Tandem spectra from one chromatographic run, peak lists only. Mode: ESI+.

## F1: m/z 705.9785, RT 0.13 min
602.0261 2367
603.0264 533
644.0096 10000
645.0131 1093
646.0275 533
685.9731 587
705.9808 4390

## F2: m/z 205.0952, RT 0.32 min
102.9432 1526
120.9536 4700
130.9499 1505
138.9638 9087
139.9651 1000
146.9688 3813
148.9597 5571
156.9744 10000
158.9715 1159
164.9796 8960
165.9812 1000
166.9757 1010
174.9831 6406
176.9779 1087
182.9900 7319
183.9913 1075
184.9884 969
201.0010 4182

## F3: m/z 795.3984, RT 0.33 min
409.1885 10000
410.1888 2389
411.1845 1214

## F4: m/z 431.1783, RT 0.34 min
124.9377 1479
185.1153 386
287.0630 1444
288.0678 137
429.2447 66
431.1782 10000

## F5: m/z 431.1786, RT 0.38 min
124.9374 1611
164.9183 196
185.1126 319
287.0629 1544
288.0664 182
429.1660 163
429.2828 165
431.1778 10000

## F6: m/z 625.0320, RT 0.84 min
477.9890 469
540.0063 1065
622.0284 10000
623.0314 1873

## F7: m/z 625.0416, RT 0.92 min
477.9902 473
540.0063 1161
558.0164 403
622.0289 10000
623.0311 1843

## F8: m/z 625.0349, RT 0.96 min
477.9895 464
540.0059 1165
622.0287 10000
623.0320 1914

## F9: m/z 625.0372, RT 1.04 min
477.9902 478
540.0060 1202
622.0290 10000
623.0319 1898

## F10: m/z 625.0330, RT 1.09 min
477.9897 490
540.0070 1109
622.0287 10000
623.0323 1852

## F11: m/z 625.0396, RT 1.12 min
477.9897 512
540.0065 1304
558.0173 448
622.0287 10000
623.0315 1694

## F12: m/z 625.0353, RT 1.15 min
477.9889 417
540.0057 1121
622.0286 10000
623.0317 1798

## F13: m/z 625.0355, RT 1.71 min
477.9893 464
540.0068 1174
622.0289 10000
623.0317 1844

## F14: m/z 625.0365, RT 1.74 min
477.9893 449
540.0066 1176
622.0287 10000
623.0312 1857

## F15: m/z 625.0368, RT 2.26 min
540.0063 1065
622.0289 10000
623.0317 1757

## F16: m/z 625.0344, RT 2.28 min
477.9895 456
540.0067 1196
622.0286 10000
623.0312 1832

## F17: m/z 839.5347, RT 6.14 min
227.2017 144
839.5350 10000

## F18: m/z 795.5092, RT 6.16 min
227.2001 99
795.5081 10000

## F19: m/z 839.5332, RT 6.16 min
177.1125 81
226.9518 90
227.2077 70
228.2038 118
839.5331 10000

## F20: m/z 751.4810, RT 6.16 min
751.4812 10000

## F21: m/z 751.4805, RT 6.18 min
751.4816 10000

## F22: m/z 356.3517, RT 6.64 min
88.0786 447
106.0858 921
312.3308 563
338.3441 1627
339.3454 451
356.3536 10000

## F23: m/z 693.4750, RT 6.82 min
158.9671 500
216.9184 536
226.9501 590
693.4761 10000

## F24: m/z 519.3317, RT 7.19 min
128.9544 553
135.0025 428
517.3726 1610
519.3308 10000

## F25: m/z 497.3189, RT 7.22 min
158.9641 487
497.3193 10000

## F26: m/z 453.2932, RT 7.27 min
333.1914 394
453.2922 10000

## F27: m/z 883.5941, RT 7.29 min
216.9186 379
226.9514 595
336.9274 307
883.5971 10000

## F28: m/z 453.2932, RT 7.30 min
128.9528 919
453.2932 10000

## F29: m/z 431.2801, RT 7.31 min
90.9774 748
158.9664 630
226.9515 450
311.2952 10000
312.2994 1790
429.3187 5239
431.2798 5981

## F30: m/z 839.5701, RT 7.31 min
158.9639 71
226.9519 164
368.8895 52
836.6147 53
839.5706 10000

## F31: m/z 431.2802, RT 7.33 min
80.9497 857
90.9750 1122
158.9663 1510
175.0330 826
311.2936 10000
312.2972 2744
313.3024 1010
429.3190 4060
431.2795 8682

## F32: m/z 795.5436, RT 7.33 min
158.9643 56
226.9529 100
795.5441 10000

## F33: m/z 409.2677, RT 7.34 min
409.2640 10000
409.7588 2893

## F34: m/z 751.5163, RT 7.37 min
216.9244 79
226.9488 61
751.5176 10000

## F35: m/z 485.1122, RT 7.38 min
90.9783 220
265.0812 215
485.1122 10000

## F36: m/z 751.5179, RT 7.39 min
751.3578 54
751.5186 10000

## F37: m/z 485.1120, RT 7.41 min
90.9779 320
128.9537 320
158.9625 353
265.0812 532
485.1118 10000

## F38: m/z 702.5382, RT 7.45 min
158.9649 5631
216.9208 3102
226.9494 9958
644.0057 10000
702.5389 3386

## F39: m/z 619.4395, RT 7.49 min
289.9445 123
291.9378 148
329.9568 111
331.9537 220
351.9583 200
373.9649 95
393.9702 410
395.9680 99
413.9776 300
415.9732 282
455.9889 353
457.9834 128
475.9948 464
477.9893 800
540.0074 2045
541.0079 158
558.0162 626
619.4395 10000

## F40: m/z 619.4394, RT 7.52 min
269.9358 225
291.9384 235
331.9541 671
351.9610 455
353.9578 296
393.9711 1340
395.9671 388
413.9776 738
415.9717 927
455.9889 1153
457.9830 280
475.9943 1166
477.9896 2101
540.0051 5352
541.0071 448
558.0172 1848
619.4394 10000

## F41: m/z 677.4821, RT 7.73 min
158.9622 281
200.9524 1766
226.9488 380
393.2950 671
677.4805 10000

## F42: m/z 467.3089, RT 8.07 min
80.9482 598
465.2402 682
467.3105 10000

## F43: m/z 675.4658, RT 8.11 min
158.9635 424
200.9532 2054
216.9234 278
218.9219 228
226.9503 325
336.9243 345
675.4641 10000

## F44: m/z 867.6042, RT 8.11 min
158.9668 141
200.9540 447
216.9187 198
226.9520 278
326.9033 169
462.8701 152
867.6010 10000

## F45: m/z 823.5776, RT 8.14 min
200.9515 88
216.9233 104
226.9508 188
420.8848 76
430.9145 52
823.5753 10000

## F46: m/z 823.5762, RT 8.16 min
158.9655 182
200.9501 172
226.9501 346
411.1922 164
427.1602 142
823.5773 10000

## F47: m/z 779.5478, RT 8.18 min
158.9635 63
779.5497 10000

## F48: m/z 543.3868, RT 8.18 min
64.9785 123
158.9646 172
200.9519 1033
256.2650 288
283.2639 211
284.2962 162
540.5377 220
541.5333 164
543.3879 10000

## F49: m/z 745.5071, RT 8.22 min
90.9766 226
200.9518 972
216.9251 228
226.9553 326
336.9278 875
402.3021 182
404.9200 209
745.5070 10000

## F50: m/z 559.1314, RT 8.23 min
80.9479 94
90.9776 73
128.9594 77
149.0436 84
158.9643 213
216.9234 79
223.0658 126
226.9479 227
268.9963 81
357.0690 107
358.0656 83
556.3931 107
559.1309 10000

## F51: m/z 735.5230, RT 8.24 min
132.9884 203
158.9677 275
200.9517 721
226.9501 340
336.9248 208
735.5236 10000

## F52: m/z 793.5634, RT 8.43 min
200.9525 728
226.9496 604
793.5651 10000

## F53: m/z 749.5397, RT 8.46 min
90.9770 204
158.9641 351
200.9521 408
206.8944 222
216.9238 852
226.9523 648
352.8958 196
749.5375 10000

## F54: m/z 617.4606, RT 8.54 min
289.9437 520
291.9355 385
331.9543 1137
333.9465 415
351.9586 552
353.9545 742
373.9634 357
393.9715 1638
395.9648 403
413.9763 657
415.9708 970
455.9848 1487
457.9824 444
475.9966 1842
477.9896 2788
540.0065 6177
558.0158 2461
617.4615 10000

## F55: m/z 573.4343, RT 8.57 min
80.9493 319
184.8892 406
243.1355 301
571.3981 417
573.4341 10000

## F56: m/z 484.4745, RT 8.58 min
90.9769 1017
102.0903 956
200.1999 1678
226.9553 944
228.2322 5845
229.2366 1936
255.2298 2598
256.2705 2145
283.2648 7646
284.2633 2072
482.2585 992
484.4736 10000

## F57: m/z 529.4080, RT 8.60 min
64.9773 527
200.9531 1165
529.4065 10000

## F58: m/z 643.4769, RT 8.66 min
90.9781 360
171.0169 486
200.9503 503
216.9223 416
641.4550 1045
643.4757 10000

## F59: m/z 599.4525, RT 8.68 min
158.9660 456
200.9529 1893
226.9517 701
326.9034 345
533.1349 399
599.4529 10000

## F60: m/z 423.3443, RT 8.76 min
90.9775 544
158.9650 1323
184.8881 666
216.9222 403
218.9171 535
242.8462 421
423.3467 10000

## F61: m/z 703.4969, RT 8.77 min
90.9764 231
158.9653 770
200.9432 161
226.9535 1315
294.8648 203
362.9274 237
700.4751 193
703.4958 10000

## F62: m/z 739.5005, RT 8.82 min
158.9635 1096
200.9520 2238
216.9229 571
226.9498 1176
264.9262 645
336.9279 1069
404.9139 638
736.4888 524
737.4963 511
739.4968 10000

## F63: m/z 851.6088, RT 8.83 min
158.9641 475
174.9553 488
200.9497 814
226.9531 1259
242.9413 334
310.9275 1144
336.9292 396
378.9100 695
446.8968 334
514.8972 532
851.6087 10000

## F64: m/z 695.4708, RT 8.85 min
158.9644 880
216.9240 1578
226.9516 4790
505.3468 440
633.1531 802
664.4395 942
664.9250 403
693.4476 481
695.4705 10000

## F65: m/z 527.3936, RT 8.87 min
128.9550 690
184.8911 716
200.9529 826
252.8764 722
524.3563 898
524.8596 1197
525.2830 644
525.3675 533
527.3905 10000

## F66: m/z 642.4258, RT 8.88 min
200.9499 3017
232.9109 2557
242.8447 2304
312.8326 2257
639.1485 1797
642.4279 10000

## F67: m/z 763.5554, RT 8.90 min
158.9635 553
200.9521 504
216.9224 688
218.9178 374
226.9508 1260
352.8979 340
362.9249 197
420.8830 255
763.5558 10000

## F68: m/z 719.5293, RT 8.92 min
174.9535 134
200.9501 128
226.9514 57
242.9405 77
252.8768 57
310.9306 131
378.8344 63
378.9165 116
719.5296 10000

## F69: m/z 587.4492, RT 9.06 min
158.9624 795
190.9241 504
200.9492 1427
218.9177 461
226.9489 656
320.8622 486
585.4614 510
587.4503 10000

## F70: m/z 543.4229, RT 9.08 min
158.9625 64
184.8900 98
200.9519 1110
216.9216 67
226.8790 74
226.9521 71
252.8753 101
256.2608 124
284.2954 95
311.2948 120
336.9289 57
540.5340 201
541.5411 95
543.4235 10000

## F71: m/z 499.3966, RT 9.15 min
90.9769 823
158.9642 1802
184.8893 576
224.8792 139
226.9514 1035
227.9571 152
252.8763 317
499.3977 10000

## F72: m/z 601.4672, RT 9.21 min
90.9754 676
158.9645 1257
200.9514 3999
226.9507 1208
252.8754 448
601.4689 10000

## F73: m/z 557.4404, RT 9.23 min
158.9642 1440
184.8891 320
216.9208 1437
226.9533 2158
555.2642 390
557.4396 10000

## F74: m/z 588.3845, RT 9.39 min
184.8874 366
190.9220 319
200.9518 1013
226.9522 410
250.8789 338
252.8761 884
284.8122 241
320.8686 391
346.7863 391
404.7453 241
585.4468 347
586.4745 303
588.3860 10000

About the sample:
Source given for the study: Marine Sediment
MS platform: impact
Study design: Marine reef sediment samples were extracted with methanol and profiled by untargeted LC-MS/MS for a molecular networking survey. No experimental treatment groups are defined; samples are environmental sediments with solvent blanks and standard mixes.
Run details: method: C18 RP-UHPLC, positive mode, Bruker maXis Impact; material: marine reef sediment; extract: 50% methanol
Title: SEED Sediment Samples Dec 2018
